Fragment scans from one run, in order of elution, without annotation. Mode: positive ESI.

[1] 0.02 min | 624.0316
477.987 ... 4
540.005 ... 11
622.028 ... 100

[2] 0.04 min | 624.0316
477.987 ... 4
540.005 ... 13
558.016 ... 4
622.029 ... 100

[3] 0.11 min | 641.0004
134.951 ... 17
178.928 ... 16
192.940 ... 17
247.917 ... 17
265.974 ... 14
289.945 ... 18
297.936 ... 14
347.978 ... 19
354.427 ... 17
393.964 ... 31
414.776 ... 15
416.895 ... 17
448.093 ... 17
455.967 ... 21
456.869 ... 16
460.928 ... 14
476.703 ... 17
489.833 ... 17
490.190 ... 18
496.001 ... 21
498.004 ... 16
498.984 ... 18
518.016 ... 16
519.984 ... 18
540.001 ... 21
541.992 ... 15
560.415 ... 22
562.013 ... 15
580.061 ... 16
582.011 ... 39
599.968 ... 18
602.023 ... 100
603.030 ... 24
617.948 ... 20
622.024 ... 22
622.999 ... 21

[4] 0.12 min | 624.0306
477.988 ... 5
540.005 ... 11
622.028 ... 100

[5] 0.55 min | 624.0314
477.988 ... 6
540.005 ... 14
558.015 ... 5
622.028 ... 100

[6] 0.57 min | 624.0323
477.988 ... 5
540.005 ... 13
558.015 ... 4
622.029 ... 100

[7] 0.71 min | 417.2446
53.053 ... 12
110.073 ... 12
112.086 ... 23
121.028 ... 12
130.047 ... 24
133.099 ... 13
155.116 ... 14
156.116 ... 12
158.093 ... 25
159.072 ... 13
161.114 ... 16
173.126 ... 24
175.120 ... 37
177.104 ... 13
193.103 ... 14
200.034 ... 14
200.854 ... 12
208.120 ... 12
213.131 ... 13
229.068 ... 12
237.865 ... 12
246.185 ... 14
248.118 ... 15
250.906 ... 13
256.093 ... 12
266.919 ... 13
270.076 ... 12
271.181 ... 18
279.166 ... 12
288.194 ... 20
294.774 ... 13
324.857 ... 13
351.040 ... 13
374.941 ... 14
382.186 ... 13
417.240 ... 100

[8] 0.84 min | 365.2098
129.101 ... 36
130.086 ... 23
139.087 ... 12
141.099 ... 42
147.112 ... 63
157.097 ... 80
159.077 ... 12
167.079 ... 26
169.095 ... 21
173.128 ... 20
185.091 ... 57
185.164 ... 87
186.099 ... 12
186.168 ... 13
187.072 ... 13
201.122 ... 15
212.137 ... 15
213.159 ... 22
214.151 ... 10
238.119 ... 17
244.127 ... 11
245.112 ... 24
254.846 ... 12
256.126 ... 37
258.140 ... 17
262.138 ... 91
263.141 ... 10
273.149 ... 12
280.164 ... 10
284.122 ... 100
297.158 ... 11
319.185 ... 12
333.175 ... 37
334.190 ... 15
349.971 ... 10
358.195 ... 11

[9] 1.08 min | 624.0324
477.988 ... 5
540.004 ... 13
558.013 ... 5
622.028 ... 100

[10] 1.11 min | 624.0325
477.989 ... 6
540.005 ... 13
558.014 ... 4
622.027 ... 100

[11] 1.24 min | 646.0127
152.054 ... 9
185.082 ... 11
210.989 ... 8
226.056 ... 9
229.884 ... 9
238.052 ... 10
269.073 ... 12
320.185 ... 8
350.891 ... 9
354.115 ... 9
393.086 ... 10
393.469 ... 8
409.181 ... 10
418.045 ... 10
423.180 ... 8
444.448 ... 10
469.996 ... 11
472.095 ... 9
476.178 ... 12
486.816 ... 10
488.833 ... 9
494.398 ... 10
502.842 ... 10
512.825 ... 9
520.116 ... 11
523.448 ... 10
540.018 ... 13
540.163 ... 10
560.915 ... 13
564.039 ... 11
572.032 ... 11
576.262 ... 11
602.008 ... 8
628.910 ... 10
643.785 ... 11
644.005 ... 100

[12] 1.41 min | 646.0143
129.117 ... 8
136.061 ... 7
152.055 ... 9
173.085 ... 7
212.153 ... 7
214.916 ... 9
239.075 ... 8
263.914 ... 7
269.285 ... 12
322.922 ... 7
334.898 ... 10
371.711 ... 8
393.833 ... 7
415.170 ... 7
428.466 ... 6
438.481 ... 9
450.177 ... 6
475.271 ... 7
506.799 ... 7
508.710 ... 7
508.948 ... 9
520.393 ... 7
526.755 ... 8
527.015 ... 7
540.002 ... 6
547.739 ... 7
560.769 ... 7
580.263 ... 9
593.066 ... 7
602.035 ... 8
622.023 ... 11
638.122 ... 8
643.538 ... 7
644.009 ... 100
644.173 ... 6
646.021 ... 9

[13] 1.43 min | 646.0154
96.027 ... 9
136.063 ... 7
152.055 ... 9
169.092 ... 8
182.054 ... 7
220.933 ... 7
241.086 ... 6
243.136 ... 9
269.942 ... 8
272.939 ... 9
282.069 ... 9
307.744 ... 12
308.139 ... 8
336.050 ... 6
367.948 ... 8
385.137 ... 10
398.455 ... 7
406.774 ... 12
412.987 ... 7
414.772 ... 8
424.032 ... 11
429.253 ... 8
471.953 ... 7
506.289 ... 7
528.831 ... 9
540.751 ... 7
558.815 ... 7
559.633 ... 11
562.915 ... 7
568.382 ... 9
572.894 ... 7
576.018 ... 8
582.033 ... 8
622.021 ... 8
629.195 ... 10
644.006 ... 100

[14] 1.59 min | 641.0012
112.053 ... 13
155.009 ... 14
184.979 ... 11
189.095 ... 11
234.939 ... 11
273.064 ... 12
307.964 ... 12
348.940 ... 13
353.925 ... 12
373.135 ... 12
389.039 ... 11
401.975 ... 15
415.961 ... 12
422.800 ... 12
432.186 ... 12
455.968 ... 13
458.091 ... 12
480.661 ... 12
480.932 ... 11
492.360 ... 12
492.541 ... 13
492.700 ... 12
502.000 ... 12
518.007 ... 14
527.715 ... 13
529.962 ... 11
533.238 ... 13
539.160 ... 13
562.006 ... 19
563.033 ... 11
580.661 ... 11
601.661 ... 11
602.023 ... 100
603.027 ... 26
617.943 ... 13
637.974 ... 12

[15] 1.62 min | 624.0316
540.005 ... 10
622.029 ... 100

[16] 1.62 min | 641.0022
135.007 ... 11
136.060 ... 22
148.095 ... 13
171.072 ... 10
186.963 ... 12
196.116 ... 13
205.975 ... 11
248.980 ... 13
288.934 ... 11
322.207 ... 11
341.236 ... 11
366.156 ... 13
369.798 ... 11
373.947 ... 10
389.013 ... 13
393.971 ... 12
410.652 ... 18
416.249 ... 14
422.198 ... 12
434.996 ... 10
435.980 ... 12
464.756 ... 11
477.971 ... 20
489.820 ... 12
518.004 ... 11
527.701 ... 12
530.819 ... 15
543.021 ... 13
562.996 ... 13
567.980 ... 10
582.009 ... 23
585.207 ... 18
602.020 ... 100
603.022 ... 21
604.036 ... 11
618.968 ... 12

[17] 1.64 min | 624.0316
477.988 ... 5
540.005 ... 12
558.015 ... 4
622.028 ... 100

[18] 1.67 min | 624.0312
477.988 ... 6
540.005 ... 14
558.017 ... 4
622.028 ... 100

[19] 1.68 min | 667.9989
246.924 ... 5
375.141 ... 4
413.968 ... 4
414.963 ... 6
415.961 ... 5
446.203 ... 6
530.030 ... 4
540.002 ... 12
558.011 ... 10
570.491 ... 4
602.049 ... 6
621.709 ... 4
622.024 ... 100
623.030 ... 16

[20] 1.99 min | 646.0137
115.086 ... 6
141.102 ... 9
147.111 ... 6
152.054 ... 7
203.063 ... 6
228.863 ... 8
234.125 ... 6
244.093 ... 6
251.127 ... 7
270.138 ... 6
287.125 ... 6
317.037 ... 9
321.213 ... 10
341.236 ... 7
400.321 ... 7
433.855 ... 10
443.869 ... 6
472.238 ... 6
475.370 ... 7
482.330 ... 8
495.465 ... 9
503.878 ... 6
505.711 ... 7
540.885 ... 8
546.216 ... 7
548.307 ... 6
555.770 ... 7
556.056 ... 6
566.017 ... 10
569.125 ... 9
572.946 ... 9
586.787 ... 7
587.177 ... 6
603.027 ... 6
628.167 ... 6
644.009 ... 100

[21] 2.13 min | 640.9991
120.077 ... 14
175.115 ... 17
195.108 ... 15
249.992 ... 14
310.014 ... 13
310.998 ... 14
338.015 ... 15
373.982 ... 14
374.178 ... 15
374.941 ... 13
388.852 ... 20
398.968 ... 16
400.209 ... 17
417.989 ... 15
421.847 ... 16
440.045 ... 16
481.251 ... 17
491.054 ... 16
496.981 ... 14
500.551 ... 15
528.899 ... 16
540.002 ... 14
541.987 ... 28
546.393 ... 14
553.431 ... 15
563.005 ... 14
575.369 ... 15
592.296 ... 15
594.269 ... 14
602.023 ... 100
603.020 ... 43
603.997 ... 14
622.023 ... 17
638.002 ... 22
639.289 ... 15
640.997 ... 13

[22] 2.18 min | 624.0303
477.987 ... 5
540.003 ... 13
622.028 ... 100

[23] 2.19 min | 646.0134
97.026 ... 10
147.113 ... 7
152.056 ... 9
153.065 ... 6
182.995 ... 7
226.047 ... 7
242.113 ... 8
269.125 ... 7
282.116 ... 8
311.158 ... 9
386.450 ... 7
410.168 ... 8
410.741 ... 7
416.708 ... 6
416.948 ... 6
424.209 ... 8
448.338 ... 6
458.756 ... 7
464.846 ... 7
474.989 ... 9
489.212 ... 7
494.774 ... 7
495.097 ... 8
513.957 ... 6
522.470 ... 8
528.909 ... 8
531.713 ... 8
539.761 ... 10
544.776 ... 8
588.818 ... 9
601.998 ... 7
621.976 ... 9
622.008 ... 9
643.392 ... 8
644.005 ... 100
644.354 ... 7

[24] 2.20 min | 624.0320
477.989 ... 4
540.004 ... 12
558.015 ... 4
622.029 ... 100

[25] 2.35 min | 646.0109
109.042 ... 13
112.049 ... 13
136.065 ... 17
197.123 ... 14
201.080 ... 13
240.101 ... 11
244.168 ... 11
265.089 ... 12
292.880 ... 13
317.346 ... 11
323.234 ... 15
327.163 ... 12
337.906 ... 12
380.061 ... 13
382.194 ... 11
400.703 ... 12
420.879 ... 12
431.702 ... 11
452.659 ... 12
460.142 ... 11
462.947 ... 14
467.661 ... 13
484.176 ... 12
486.201 ... 14
510.736 ... 13
515.741 ... 17
532.719 ... 16
539.132 ... 10
543.940 ... 12
555.794 ... 10
561.702 ... 13
630.843 ... 10
631.833 ... 11
641.989 ... 11
644.012 ... 100
644.356 ... 15

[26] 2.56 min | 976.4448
255.140 ... 13
272.170 ... 25
296.875 ... 13
343.210 ... 17
344.210 ... 15
385.152 ... 12
424.758 ... 13
430.008 ... 21
495.164 ... 14
526.654 ... 17
531.250 ... 16
535.548 ... 18
543.582 ... 14
603.972 ... 12
622.023 ... 19
648.404 ... 13
664.446 ... 12
713.278 ... 19
719.137 ... 13
720.055 ... 12
725.062 ... 18
738.300 ... 13
741.180 ... 14
823.048 ... 15
827.943 ... 12
830.975 ... 12
837.701 ... 12
860.043 ... 14
862.268 ... 15
868.040 ... 13
869.635 ... 12
874.878 ... 13
895.085 ... 14
964.128 ... 13
969.964 ... 13
976.444 ... 100

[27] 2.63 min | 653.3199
120.078 ... 18
144.075 ... 8
158.092 ... 16
175.116 ... 14
199.002 ... 6
258.148 ... 6
259.108 ... 10
259.145 ... 10
260.092 ... 6
294.104 ... 7
318.957 ... 6
323.824 ... 6
327.134 ... 7
332.151 ... 7
337.127 ... 6
343.239 ... 7
344.198 ... 5
377.206 ... 7
382.236 ... 5
421.507 ... 5
446.166 ... 6
461.195 ... 6
489.084 ... 6
491.755 ... 6
507.252 ... 6
518.873 ... 6
551.794 ... 6
576.271 ... 5
588.128 ... 6
602.046 ... 6
617.300 ... 6
619.349 ... 7
624.993 ... 6
627.254 ... 6
635.317 ... 8
653.323 ... 100

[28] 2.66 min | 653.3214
112.051 ... 11
120.080 ... 19
121.081 ... 12
129.068 ... 7
135.030 ... 6
155.081 ... 8
158.091 ... 9
175.118 ... 6
175.142 ... 7
185.093 ... 14
195.116 ... 6
203.106 ... 10
207.133 ... 7
215.122 ... 6
257.301 ... 7
259.107 ... 16
259.137 ... 19
266.133 ... 8
276.164 ... 7
277.114 ... 7
324.163 ... 10
332.158 ... 6
360.151 ... 7
360.182 ... 14
361.158 ... 8
361.190 ... 10
374.001 ... 6
378.167 ... 7
461.192 ... 13
481.208 ... 7
559.111 ... 6
602.022 ... 10
610.289 ... 11
618.314 ... 7
635.316 ... 18
653.320 ... 100

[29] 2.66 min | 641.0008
144.068 ... 22
199.073 ... 25
210.120 ... 25
252.099 ... 22
284.139 ... 22
300.987 ... 23
330.064 ... 21
369.183 ... 22
391.982 ... 25
392.093 ... 22
398.964 ... 22
404.837 ... 29
416.882 ... 31
416.988 ... 22
417.956 ... 23
419.076 ... 27
455.963 ... 22
461.855 ... 23
483.651 ... 22
487.308 ... 22
502.949 ... 27
504.347 ... 29
506.432 ... 27
509.756 ... 24
518.000 ... 35
538.031 ... 29
541.769 ... 24
542.003 ... 26
577.562 ... 24
582.005 ... 25
602.021 ... 100
603.028 ... 38
604.765 ... 22
623.034 ... 25
624.346 ... 26
637.978 ... 25

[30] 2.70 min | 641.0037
110.069 ... 19
112.051 ... 17
129.099 ... 15
152.057 ... 16
186.120 ... 16
213.125 ... 17
250.985 ... 17
256.131 ... 17
265.121 ... 15
289.938 ... 15
319.395 ... 15
324.132 ... 15
361.131 ... 14
393.884 ... 19
406.922 ... 16
412.263 ... 15
416.025 ... 20
449.497 ... 18
493.155 ... 17
501.664 ... 17
518.005 ... 23
538.005 ... 15
540.024 ... 17
555.216 ... 18
561.999 ... 16
564.451 ... 17
582.022 ... 27
600.292 ... 15
602.018 ... 100
603.016 ... 27
610.805 ... 15
617.980 ... 27
619.959 ... 15
622.040 ... 19
626.775 ... 17
639.284 ... 18

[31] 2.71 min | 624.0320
477.989 ... 4
540.006 ... 13
622.028 ... 100

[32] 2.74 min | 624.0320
477.989 ... 6
540.005 ... 13
622.029 ... 100

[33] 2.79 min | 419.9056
101.105 ... 16
115.086 ... 37
129.102 ... 77
130.082 ... 30
136.070 ... 21
141.102 ... 31
143.080 ... 66
144.083 ... 24
147.114 ... 21
169.096 ... 21
173.127 ... 100
174.130 ... 35
175.117 ... 27
185.126 ... 39
186.128 ... 23
192.893 ... 18
200.098 ... 20
202.129 ... 16
212.097 ... 19
214.117 ... 20
215.137 ... 28
218.151 ... 33
230.118 ... 18
234.148 ... 15
239.149 ... 20
250.099 ... 17
258.104 ... 24
267.148 ... 17
272.168 ... 16
313.189 ... 15
354.161 ... 16
368.211 ... 20
371.201 ... 15
376.214 ... 15
402.166 ... 16
414.213 ... 17

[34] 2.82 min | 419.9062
110.069 ... 16
113.094 ... 9
115.089 ... 18
128.107 ... 14
129.102 ... 59
130.084 ... 17
139.099 ... 14
143.083 ... 43
147.108 ... 13
155.114 ... 14
158.087 ... 10
169.094 ... 9
173.127 ... 100
174.129 ... 11
182.132 ... 14
185.093 ... 9
185.127 ... 9
186.123 ... 12
195.112 ... 11
201.122 ... 10
205.094 ... 12
214.121 ... 12
215.136 ... 10
218.147 ... 13
222.124 ... 21
234.095 ... 11
238.159 ... 9
240.093 ... 11
258.104 ... 9
267.145 ... 10
272.156 ... 12
286.896 ... 9
339.184 ... 10
351.201 ... 9
366.179 ... 10
385.219 ... 11

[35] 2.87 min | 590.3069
129.101 ... 100
130.084 ... 15
139.084 ... 21
180.104 ... 16
183.148 ... 38
185.092 ... 22
187.144 ... 18
195.071 ... 16
196.122 ... 22
198.119 ... 18
203.099 ... 18
208.105 ... 16
211.144 ... 15
216.135 ... 19
230.114 ... 28
231.095 ... 16
232.102 ... 20
240.135 ... 25
241.079 ... 17
244.127 ... 16
258.147 ... 23
309.163 ... 19
313.189 ... 17
324.190 ... 18
325.181 ... 20
326.174 ... 16
327.169 ... 21
344.185 ... 15
354.146 ... 16
387.184 ... 18
442.227 ... 18
471.733 ... 17
498.218 ... 19
533.267 ... 18
571.308 ... 15
585.318 ... 19

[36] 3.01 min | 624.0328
477.988 ... 5
540.005 ... 12
558.015 ... 4
622.028 ... 100

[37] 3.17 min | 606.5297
110.069 ... 18
128.110 ... 15
130.050 ... 14
155.115 ... 11
173.129 ... 100
174.130 ... 25
185.166 ... 11
213.089 ... 11
216.093 ... 11
261.147 ... 9
272.116 ... 10
280.132 ... 8
294.121 ... 9
301.115 ... 15
326.155 ... 9
338.169 ... 10
338.667 ... 9
369.130 ... 11
371.695 ... 8
372.175 ... 8
384.208 ... 8
393.690 ... 8
406.657 ... 8
413.173 ... 9
431.198 ... 9
440.218 ... 9
466.676 ... 13
494.650 ... 10
502.213 ... 10
507.759 ... 10
516.930 ... 9
533.181 ... 9
541.216 ... 10
554.143 ... 11
559.253 ... 13
604.589 ... 9

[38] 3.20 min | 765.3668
110.069 ... 22
157.098 ... 15
158.094 ... 15
249.137 ... 17
250.140 ... 10
258.110 ... 15
266.124 ... 13
287.134 ... 16
320.170 ... 15
337.197 ... 26
365.196 ... 17
366.197 ... 24
408.239 ... 22
436.221 ... 32
437.238 ... 15
488.275 ... 10
532.207 ... 11
558.216 ... 12
564.011 ... 12
594.298 ... 12
622.025 ... 14
622.306 ... 13
651.809 ... 35
652.301 ... 31
657.935 ... 12
677.958 ... 16
687.332 ... 11
688.334 ... 16
715.815 ... 22
716.641 ... 10
721.941 ... 12
742.568 ... 13
744.847 ... 11
745.389 ... 14
756.865 ... 19
765.371 ... 100

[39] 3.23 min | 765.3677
110.069 ... 38
175.119 ... 22
181.104 ... 32
209.108 ... 17
244.124 ... 17
249.135 ... 17
258.111 ... 15
266.126 ... 27
294.115 ... 15
337.157 ... 19
337.201 ... 34
338.198 ... 18
365.196 ... 30
366.195 ... 16
400.216 ... 18
408.230 ... 27
436.226 ... 56
488.286 ... 19
489.277 ... 17
602.017 ... 15
622.276 ... 20
623.059 ... 16
651.799 ... 38
651.810 ... 35
652.306 ... 31
652.800 ... 17
687.317 ... 21
687.823 ... 18
695.964 ... 17
696.959 ... 15
715.844 ... 16
716.322 ... 18
745.379 ... 23
746.401 ... 16
753.214 ... 15
765.369 ... 100

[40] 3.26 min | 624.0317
477.990 ... 5
540.005 ... 11
558.014 ... 4
622.028 ... 100

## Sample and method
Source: Homo sapiens
Mass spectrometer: maXis
Sample: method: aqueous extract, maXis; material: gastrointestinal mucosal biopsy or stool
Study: Human dataset
